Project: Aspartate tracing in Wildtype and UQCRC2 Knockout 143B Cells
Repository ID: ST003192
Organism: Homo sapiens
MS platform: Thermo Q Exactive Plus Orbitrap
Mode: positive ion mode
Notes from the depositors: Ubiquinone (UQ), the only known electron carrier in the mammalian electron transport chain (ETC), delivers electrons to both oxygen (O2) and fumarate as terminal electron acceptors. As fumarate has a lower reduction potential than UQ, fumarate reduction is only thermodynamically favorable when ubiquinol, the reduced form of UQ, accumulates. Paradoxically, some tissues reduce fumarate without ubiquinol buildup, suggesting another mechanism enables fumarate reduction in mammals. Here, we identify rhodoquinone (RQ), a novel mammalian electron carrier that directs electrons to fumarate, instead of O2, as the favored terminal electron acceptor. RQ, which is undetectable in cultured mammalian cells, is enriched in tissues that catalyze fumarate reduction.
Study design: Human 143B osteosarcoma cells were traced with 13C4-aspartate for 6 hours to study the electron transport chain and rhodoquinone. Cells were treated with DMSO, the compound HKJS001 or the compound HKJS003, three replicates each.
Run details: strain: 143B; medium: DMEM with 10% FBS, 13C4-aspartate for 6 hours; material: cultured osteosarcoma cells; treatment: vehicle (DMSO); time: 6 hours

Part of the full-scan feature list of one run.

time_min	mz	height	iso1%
10.75	182.154	2.6e4	-
10.78	617.822	4.9e4	-
10.78	132.081	3.1e4	-
10.78	115.131	2.7e4	-
10.80	205.004	8.2e4	-
10.80	325.143	3.1e4	-
10.80	235.117	3.1e4	-
10.80	164.930	3.0e4	-
10.83	617.947	1.1e5	-
10.83	618.073	7.9e4	-
10.83	319.923	4.7e4	-
10.83	103.087	3.9e4	-
10.83	137.060	3.9e4	-
10.83	115.076	3.0e4	-
10.85	161.980	9.1e4	-
10.85	371.101	3.4e4	-
10.87	124.041	1.4e5	-
10.87	340.081	8.2e4	-
10.87	388.253	3.8e4	-
10.87	200.128	3.7e4	-
10.90	171.100	5.0e4	-
10.90	177.091	3.8e4	-
10.95	616.170	1.3e5	-
10.95	484.116	4.8e4	-
10.95	166.107	3.5e4	-
10.95	352.305	3.4e4	-
10.95	270.148	3.3e4	-
10.95	155.118	2.8e4	-
10.97	635.143	2.5e5	25
10.97	307.083	2.5e5	22
10.97	188.176	1.1e5	-
10.97	212.106	1.1e5	-
10.97	238.038	6.9e4	-
10.97	733.104	5.3e4	-
10.97	137.025	3.9e4	-
10.97	140.071	3.8e4	-
10.97	127.112	3.6e4	-
10.97	201.123	3.4e4	-
10.97	220.170	3.4e4	-
11.00	669.078	2.5e5	46
11.00	103.956	1.3e5	-
11.00	519.179	5.0e4	-
11.00	651.114	4.9e4	-
11.00	399.144	4.8e4	-
11.00	160.097	4.4e4	-
11.00	121.966	4.0e4	-
11.00	115.131	3.9e4	-
11.00	251.185	3.5e4	-
11.00	213.148	3.3e4	-
11.00	123.051	3.3e4	-
11.00	118.069	3.2e4	-
11.00	195.102	2.8e4	-
11.02	277.103	2.4e5	-
11.02	259.092	1.5e5	-
11.02	284.294	5.7e4	-
11.02	214.180	3.4e4	-
11.02	281.247	3.2e4	-
11.02	173.074	3.1e4	-
11.04	212.086	1.4e5	-
11.04	171.157	7.2e4	-
11.04	212.081	6.6e4	-
11.04	148.076	4.6e4	-
11.04	122.097	4.1e4	-
11.04	114.066	3.5e4	-
11.04	214.159	3.2e4	-
11.07	235.913	4.9e4	-
11.09	127.123	4.8e4	-
11.09	126.128	4.2e4	-
11.09	115.123	3.1e4	-
11.09	206.190	2.9e4	-
11.12	74.098	2.0e5	-
11.12	274.216	3.4e4	-
11.12	285.069	3.3e4	-
11.12	176.093	3.1e4	-
11.14	263.087	1.5e5	-
11.14	444.031	4.1e4	-
11.14	162.091	3.3e4	-
11.17	245.077	1.5e5	-
11.17	271.053	1.0e5	-
11.17	89.025	3.7e4	-
11.17	295.226	3.2e4	-
11.19	253.085	6.7e4	-
11.19	227.200	3.8e4	-
11.19	160.116	3.4e4	-
11.21	105.954	7.6e4	-
11.21	233.915	5.5e4	-
11.21	188.107	4.2e4	-
11.21	255.195	3.1e4	-
11.21	225.148	2.6e4	-
11.24	258.110	2.5e5	-
11.24	506.944	6.8e4	-
11.24	761.218	4.8e4	-
11.24	91.095	4.4e4	-
11.24	207.138	3.2e4	-
11.24	166.046	2.6e4	-
11.26	124.041	1.4e5	-
11.26	484.975	1.4e5	-
11.26	97.040	3.8e4	-
11.29	243.185	6.1e4	-
11.29	502.002	3.9e4	-
11.29	161.081	3.6e4	-
11.29	283.263	2.9e4	-
11.31	322.992	1.8e5	-
11.34	341.003	3.6e4	-
11.34	399.250	3.3e4	-
11.34	157.086	2.7e4	-
11.36	362.985	8.3e4	-
11.36	202.997	7.4e4	-
11.36	429.278	4.0e4	-
11.36	332.185	3.9e4	-
11.36	257.153	3.8e4	-
11.38	204.123	4.0e4	-
11.38	74.102	2.9e4	-
11.41	99.056	3.7e4	-
11.43	344.227	5.1e4	-
11.43	134.118	4.5e4	-
11.43	185.082	3.8e4	-
11.43	832.238	3.3e4	-
11.43	145.097	3.3e4	-
11.46	400.970	4.5e4	-
11.46	537.165	4.4e4	-
11.46	220.170	3.3e4	-
11.48	369.249	2.0e5	-
11.48	212.085	1.2e5	-
11.48	212.085	1.1e5	-
11.48	483.991	6.7e4	-
11.48	256.030	4.7e4	-
11.48	174.149	4.3e4	-
11.48	134.060	4.2e4	-
11.48	289.980	3.8e4	-
11.48	179.107	3.2e4	-
11.48	358.233	3.2e4	-
11.51	101.108	3.9e4	-
11.51	166.107	3.9e4	-
11.51	149.081	3.1e4	-
11.51	371.101	3.1e4	-
11.53	185.128	1.3e5	-
11.53	227.154	4.0e4	-
11.53	182.154	4.0e4	-
11.53	220.206	3.1e4	-
11.53	275.258	2.6e4	-
11.55	90.018	4.4e4	-
11.55	216.123	3.4e4	-
11.58	111.081	3.6e4	-
11.58	177.091	3.2e4	-
11.58	254.159	2.9e4	-
11.60	226.180	4.8e4	-
11.60	370.252	4.2e4	-
11.60	200.128	3.9e4	-
11.60	166.046	3.3e4	-
11.60	304.175	3.3e4	-
11.60	139.087	3.1e4	-
11.60	198.112	3.0e4	-
11.63	115.123	3.6e4	-
11.65	173.165	3.4e4	-
11.65	294.206	3.1e4	-
11.68	243.185	6.3e4	-
11.68	171.101	5.7e4	-
11.68	282.279	5.0e4	-
11.70	115.087	1.7e5	-
11.70	157.097	3.9e4	-
11.70	220.925	3.7e4	-
11.70	98.060	3.7e4	-
11.70	99.056	3.2e4	-
11.70	319.924	2.8e4	-
11.72	137.096	6.1e4	-
11.72	160.116	4.1e4	-
11.72	190.050	2.6e4	-
11.72	201.123	2.6e4	-
11.77	424.101	8.9e4	-
11.77	243.158	6.3e4	-
11.77	171.101	5.7e4	-
11.77	280.984	4.7e4	-
11.77	207.138	3.1e4	-
11.80	201.972	9.7e4	-
11.80	137.060	3.7e4	-
11.80	147.984	3.5e4	-
11.80	81.017	3.3e4	-
11.80	122.060	3.2e4	-
11.80	214.143	3.0e4	-
11.80	197.117	3.0e4	-
11.80	138.128	2.7e4	-
11.82	144.102	2.0e5	-
11.82	173.155	3.6e4	-
11.82	101.096	3.0e4	-
11.85	124.112	4.9e4	-
11.85	388.253	4.5e4	-
11.85	335.279	3.5e4	-
11.85	332.041	3.3e4	-
11.85	178.086	2.9e4	-
11.85	118.069	2.9e4	-
11.87	141.983	4.1e4	-
11.89	141.102	4.3e4	-
11.89	127.123	3.3e4	-
11.89	214.159	2.7e4	-
11.92	157.086	4.0e4	-
11.92	184.133	4.0e4	-
11.92	174.149	3.8e4	-
11.92	212.081	3.1e4	-
11.94	236.957	6.9e4	-
11.94	122.097	3.6e4	-
11.94	225.138	3.0e4	-
11.94	188.107	2.8e4	-
11.97	198.128	4.2e4	-
11.97	238.167	3.8e4	-
11.97	103.087	3.7e4	-
11.97	304.175	3.5e4	-
11.99	157.108	2.1e5	-
11.99	164.930	3.4e4	-
11.99	214.216	3.0e4	-
12.02	199.133	3.9e4	-
12.02	139.087	3.1e4	-
12.02	283.263	3.0e4	-
12.02	169.122	2.9e4	-
12.04	206.154	4.7e4	-
12.04	181.059	4.0e4	-
12.04	371.339	3.5e4	-
12.04	92.058	3.3e4	-
12.04	212.109	3.1e4	-
12.04	247.226	3.0e4	-
12.04	82.066	2.8e4	-
12.04	152.082	2.6e4	-
12.04	132.081	2.6e4	-
12.06	234.185	6.0e4	-
12.06	371.101	4.1e4	-
12.06	235.117	3.9e4	-
12.06	325.143	3.8e4	-
12.06	147.984	3.4e4	-
12.06	832.239	3.3e4	-
12.09	227.154	3.7e4	-
12.09	235.913	3.6e4	-
12.09	89.025	3.6e4	-
12.09	222.965	3.6e4	-
12.11	352.305	4.2e4	-
12.11	114.066	3.8e4	-
12.11	165.102	3.6e4	-
12.11	143.081	2.9e4	-
12.14	164.128	4.0e4	-
12.14	211.096	3.3e4	-
12.16	183.095	4.2e4	-
12.16	214.180	4.1e4	-
12.16	251.185	3.9e4	-
12.16	393.297	3.5e4	-
12.16	166.107	3.1e4	-
12.19	185.082	3.7e4	-
12.21	176.093	3.4e4	-
12.23	124.052	4.7e4	-
12.23	173.155	3.5e4	-
12.23	220.169	3.2e4	-
12.23	160.116	3.2e4	-
12.23	173.074	3.1e4	-
12.23	213.148	2.9e4	-
12.26	88.074	1.0e5	-
12.26	400.244	5.6e4	-
12.26	332.185	3.7e4	-
12.26	159.157	3.4e4	-
12.26	332.041	3.0e4	-
12.26	212.149	2.8e4	-
12.28	124.041	1.8e5	-
12.28	74.095	9.1e4	-
12.28	267.144	5.0e4	-
12.28	206.190	3.8e4	-
12.28	204.123	3.7e4	-
12.28	304.175	3.2e4	-
12.31	128.954	5.2e4	-
12.31	612.182	5.0e4	-
12.31	90.055	4.8e4	-
12.31	199.133	3.5e4	-
12.31	92.058	3.2e4	-
12.31	429.278	3.1e4	-
12.31	134.118	3.0e4	-
12.31	145.097	2.9e4	-
12.33	111.081	3.7e4	-
12.33	420.331	3.7e4	-
12.33	178.086	3.4e4	-
12.33	114.066	3.2e4	-
12.43	260.997	4.7e4	-
12.43	310.087	3.7e4	-
12.43	371.100	3.0e4	-
12.43	122.060	2.8e4	-
12.45	241.952	3.5e4	-
12.45	185.128	2.7e4	-
12.48	139.087	4.1e4	-
12.48	282.154	2.8e4	-
12.48	82.066	2.8e4	-
12.50	225.185	3.1e4	-
12.50	238.128	2.9e4	-
12.50	138.103	2.8e4	-
12.50	155.118	2.8e4	-
12.55	124.041	1.8e5	-
12.55	216.632	5.4e4	-
12.55	364.226	3.6e4	-
12.57	181.059	3.7e4	-
12.57	197.117	3.4e4	-
12.60	169.094	1.1e5	-
12.60	295.226	4.6e4	-
12.60	103.087	3.2e4	-
12.60	226.216	3.0e4	-
12.62	191.077	6.4e4	-
12.62	289.041	4.4e4	-
12.62	227.154	3.1e4	-
12.65	267.059	1.2e5	-
12.65	146.165	4.5e4	-
12.65	105.954	3.7e4	-
12.65	283.190	3.1e4	-
12.65	202.122	2.9e4	-
12.65	126.066	2.6e4	-
12.67	271.143	2.0e5	-
12.67	210.108	1.7e5	-
12.67	218.186	7.1e4	-
12.70	166.046	4.1e4	-
12.70	227.200	3.6e4	-
12.70	312.165	3.6e4	-
12.70	126.128	3.5e4	-
12.70	174.149	3.4e4	-
12.70	371.101	3.3e4	-
12.70	211.133	3.1e4	-
12.70	214.253	2.7e4	-
12.72	191.102	1.2e5	-
12.72	79.042	3.9e4	-
12.72	185.082	3.3e4	-
12.74	358.200	1.6e5	-
12.74	250.051	1.4e5	-
12.74	212.106	1.0e5	-
12.74	209.074	7.5e4	-
12.74	171.157	6.5e4	-
12.74	165.102	3.5e4	-
12.74	201.123	3.4e4	-
12.79	207.138	3.6e4	-
12.79	125.060	3.5e4	-
12.79	89.025	3.1e4	-
12.79	206.190	3.0e4	-
12.82	166.097	3.1e4	-
12.84	304.190	4.9e4	-
12.87	212.055	7.8e4	-
12.87	385.072	7.2e4	-
12.87	555.146	5.9e4	-
12.87	310.086	3.7e4	-
12.87	281.247	3.4e4	-
12.89	304.066	2.8e5	-
12.89	360.032	1.7e5	-
12.89	276.071	1.2e5	-
12.89	286.055	1.1e5	-
12.89	194.045	9.0e4	-
12.89	258.061	7.8e4	-
12.89	326.090	7.7e4	-
12.89	366.040	6.6e4	-
12.89	442.022	5.8e4	-
12.91	213.185	5.0e4	-
12.94	212.081	4.2e4	-
12.94	429.278	3.7e4	-
12.94	173.165	3.3e4	-
12.96	120.081	4.6e4	-
12.96	198.149	4.0e4	-
12.96	199.133	3.8e4	-
12.96	97.040	3.7e4	-
12.99	137.065	1.9e5	-
12.99	101.071	6.3e4	-
12.99	114.066	5.5e4	-
12.99	204.123	4.8e4	-
12.99	157.097	4.7e4	-
12.99	173.074	4.1e4	-
12.99	127.112	3.8e4	-
12.99	235.117	3.3e4	-
12.99	181.097	3.3e4	-
13.01	263.081	4.0e4	-
13.01	140.070	3.3e4	-
13.04	215.128	5.2e4	-
13.04	241.216	3.8e4	-
13.06	251.185	4.9e4	-
13.06	137.085	4.8e4	-
13.06	135.117	4.2e4	-
13.06	228.123	4.2e4	-
13.08	151.112	5.4e4	-
13.08	388.253	5.1e4	-
13.11	207.138	4.1e4	-
13.11	761.218	4.1e4	-
13.11	537.165	3.6e4	-
13.11	214.253	3.3e4	-
13.11	295.226	3.2e4	-
13.13	122.081	5.1e4	-
13.13	143.081	3.4e4	-
13.13	111.081	3.4e4	-
13.13	165.102	3.2e4	-
13.13	207.174	2.9e4	-
13.16	184.133	4.0e4	-
13.16	214.180	3.8e4	-
13.16	134.118	3.6e4	-
13.16	164.070	3.0e4	-
13.16	187.131	3.0e4	-
13.18	175.112	8.5e4	-
13.18	110.097	3.3e4	-
13.20	130.098	1.6e5	-
13.20	188.107	4.1e4	-
13.20	164.128	3.7e4	-
13.20	161.081	3.7e4	-
13.20	220.169	3.4e4	-
13.20	201.123	3.3e4	-
13.23	124.112	5.3e4	-
13.23	157.108	4.9e4	-
